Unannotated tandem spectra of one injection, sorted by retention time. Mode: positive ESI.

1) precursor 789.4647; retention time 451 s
mz, Intensity (%)
98.9871, 2
109.1009, 2
121.0998, 3
142.9552, 3
163.1443, 3
176.9893, 2
184.0725, 49
195.0023, 9
198.9742, 100
199.9754, 3
216.9877, 8
297.0727, 2
301.2074, 4
323.1961, 5
324.1908, 2
335.2580, 4
415.2263, 3
437.2045, 5
459.1945, 2
489.2586, 11
511.2428, 6
512.2534, 2
573.4880, 6
593.5594, 3
715.4456, 3
787.0838, 4
787.6058, 7
789.4644, 69

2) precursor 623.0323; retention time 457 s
mz, Intensity (%)
248.9781, 4
287.9472, 6
289.9439, 8
290.9280, 5
291.9381, 6
292.9265, 5
309.9539, 4
329.9552, 5
331.9539, 13
333.9474, 5
351.9586, 11
352.9463, 5
353.9578, 6
373.9630, 6
391.9761, 5
393.9717, 27
395.9637, 5
413.9745, 18
415.9717, 15
455.9873, 22
457.9844, 8
475.9930, 27
477.9888, 41
478.9842, 6
540.0045, 100
541.0079, 17
558.0173, 34
623.0322, 91

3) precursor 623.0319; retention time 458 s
mz, Intensity (%)
125.9914, 4
269.9377, 5
274.9321, 4
287.9491, 5
289.9428, 6
290.9268, 7
291.9381, 7
311.9488, 4
329.9585, 5
331.9539, 15
333.9502, 4
351.9562, 8
353.9579, 4
373.9620, 4
393.9705, 25
395.9651, 5
413.9778, 14
415.9724, 15
416.9606, 5
455.9869, 21
457.9832, 7
475.9950, 25
477.9902, 39
478.9907, 6
540.0053, 100
541.0062, 9
558.0179, 34
623.0317, 93

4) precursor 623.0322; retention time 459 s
mz, Intensity (%)
204.9733, 5
245.9371, 4
269.9394, 5
289.9445, 8
290.9267, 6
291.9410, 4
331.9559, 11
333.9494, 6
349.9652, 5
351.9624, 13
353.9551, 6
391.9712, 4
393.9715, 25
395.9668, 4
411.9827, 5
413.9785, 16
415.9726, 13
416.9627, 4
455.9882, 22
457.9824, 7
475.9943, 23
477.9904, 44
478.9902, 4
540.0068, 100
541.0098, 12
558.0162, 31
559.0197, 5
623.0326, 93

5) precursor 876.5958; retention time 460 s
mz, Intensity (%)
105.0710, 6
121.1028, 8
135.0740, 4
154.0800, 6
200.9803, 5
205.0950, 8
216.9961, 6
226.8868, 5
239.2357, 8
241.1472, 7
261.2135, 5
261.2409, 5
267.9955, 5
286.9909, 31
301.0708, 6
311.2635, 6
313.2739, 10
321.0844, 5
335.2627, 5
372.1723, 5
512.8126, 5
573.4836, 100
574.4986, 17
575.4946, 11
648.6010, 5
789.4428, 9
790.4836, 5
874.4578, 6

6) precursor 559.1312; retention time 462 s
mz, Intensity (%)
223.0639, 7
224.0652, 4
225.0450, 9
226.0466, 4
227.0403, 6
228.0415, 1
268.9980, 1
283.0474, 1
285.0101, 3
286.0103, 3
287.0080, 6
288.0085, 2
299.0624, 6
300.0627, 4
301.0602, 9
302.0596, 3
303.0213, 1
303.0547, 1
305.0167, 2
355.0696, 4
356.0727, 4
357.0685, 9
358.0688, 4
359.0647, 1
361.0240, 1
373.0970, 1
375.0752, 1
559.1310, 100

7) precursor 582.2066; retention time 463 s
mz, Intensity (%)
149.0431, 6
167.0556, 46
168.0573, 13
169.0560, 10
223.0639, 31
224.0646, 9
225.0440, 27
239.0963, 7
281.0530, 13
282.0552, 9
285.0134, 15
286.0078, 7
299.0626, 100
300.0619, 47
301.0594, 29
302.0574, 9
344.9788, 17
345.9742, 9
346.9745, 12
355.0717, 49
356.0688, 14
357.0693, 9
359.0273, 13
360.0333, 8
371.1011, 7
415.0367, 7
416.0338, 10
417.0355, 7

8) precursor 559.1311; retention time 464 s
mz, Intensity (%)
223.0636, 9
224.0655, 6
225.0468, 10
226.0447, 5
227.0415, 9
228.0410, 3
268.9930, 2
281.0512, 2
283.0458, 2
285.0102, 5
286.0114, 4
287.0072, 8
288.0078, 2
299.0618, 7
300.0611, 8
301.0590, 13
302.0593, 4
303.0205, 2
303.0595, 1
304.0210, 2
305.0160, 2
355.0732, 4
356.0721, 5
357.0673, 13
358.0678, 6
359.0664, 3
373.0986, 2
559.1311, 100

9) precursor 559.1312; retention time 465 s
mz, Intensity (%)
147.0605, 4
207.0353, 5
223.0560, 8
224.0626, 9
225.0464, 25
226.0453, 11
227.0414, 24
228.0439, 4
283.0478, 6
285.0072, 8
286.0115, 5
287.0078, 11
298.0790, 5
299.0644, 17
300.0626, 8
301.0609, 20
302.0626, 12
303.0182, 8
341.1106, 3
355.0690, 9
356.0692, 14
357.0683, 21
358.0669, 15
361.0250, 5
362.0301, 4
372.1026, 4
373.0966, 4
559.1272, 100

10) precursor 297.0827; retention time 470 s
mz, Intensity (%)
207.0308, 3
225.0431, 34
226.0444, 7
227.0242, 5
229.0029, 2
247.0099, 3
248.9889, 6
265.0193, 15
266.0215, 3
266.9993, 56
267.9991, 12
268.9977, 7
281.0509, 19
282.0500, 7
283.0306, 100
284.0307, 27
285.0258, 14

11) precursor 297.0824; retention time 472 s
mz, Intensity (%)
109.0703, 3
133.1033, 4
149.1307, 4
186.2270, 3
192.9830, 5
216.0769, 3
223.0307, 4
225.0437, 61
227.0233, 9
228.1087, 3
229.0004, 7
247.0063, 6
248.9903, 8
249.9878, 5
254.1273, 4
265.0223, 24
266.0174, 9
267.0006, 93
268.0019, 10
268.9949, 19
281.0516, 25
282.0587, 9
282.9555, 4
283.0305, 100
284.0321, 37
285.0270, 23
286.0403, 5
295.1472, 4

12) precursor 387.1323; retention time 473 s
mz, Intensity (%)
147.0647, 9
149.0451, 25
151.0434, 2
167.0555, 100
168.0553, 13
169.0537, 5
225.0425, 10
226.0457, 3
265.0231, 2
266.9992, 6
281.0511, 13
282.0528, 3
283.0319, 22
284.0332, 3
285.0253, 3
299.0622, 88
300.0630, 19
301.0601, 11

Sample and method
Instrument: maXis
Method: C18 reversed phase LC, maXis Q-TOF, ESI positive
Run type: blank
Project: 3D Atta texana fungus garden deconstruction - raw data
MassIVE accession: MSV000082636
